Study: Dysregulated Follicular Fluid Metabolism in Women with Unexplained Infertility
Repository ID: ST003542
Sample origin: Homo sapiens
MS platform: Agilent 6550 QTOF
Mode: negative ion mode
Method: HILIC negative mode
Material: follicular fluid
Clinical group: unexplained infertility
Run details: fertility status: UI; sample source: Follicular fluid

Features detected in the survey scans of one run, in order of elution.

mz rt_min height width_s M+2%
234.9319 17.91 9.0e2 43 -
225.8384 17.91 2.9e2 11 -
120.9369 17.93 7.5e2 36 -
264.7820 17.93 5.5e2 14 -
172.9540 17.93 4.2e2 23 -
230.9565 17.96 1.3e3 13 -
255.2319 17.96 5.2e2 37 -
113.0237 17.96 4.4e2 65 -
278.9419 17.96 4.1e2 28 -
181.8385 17.96 3.1e2 13 -
180.9709 18.02 8.1e2 24 -
258.9174 18.02 6.4e2 20 -
406.8970 18.02 4.1e2 12 -
299.8216 18.02 3.2e2 17 -
228.8502 18.02 3.0e2 12 -
301.8844 18.02 2.6e2 12 -
116.9276 18.04 1.1e3 86 -
337.9251 18.04 9.7e2 111 -
110.9083 18.04 7.2e2 25 -
152.8832 18.04 6.1e2 17 -
171.0181 18.04 5.4e2 61 -
263.8894 18.04 3.9e2 28 -
317.8266 18.04 3.1e2 17 -
258.9217 18.05 8.4e2 44 -
156.9550 18.05 8.1e2 48 -
201.1007 18.05 6.0e2 5 -
315.8300 18.05 4.8e2 13 -
134.8896 18.07 6.4e2 12 -
208.9131 18.07 6.2e2 47 -
230.8467 18.07 3.5e2 18 -
356.9209 18.09 6.2e2 86 -
114.9883 18.09 4.2e2 38 -
268.7995 18.10 7.4e2 34 -
136.8650 18.10 6.6e2 56 -
375.9020 18.10 5.8e2 24 -
122.8940 18.10 5.6e2 22 -
270.9088 18.10 5.2e2 42 -
345.0896 18.10 4.6e2 15 -
112.9057 18.10 3.9e2 25 -
151.9197 18.10 3.6e2 7 -
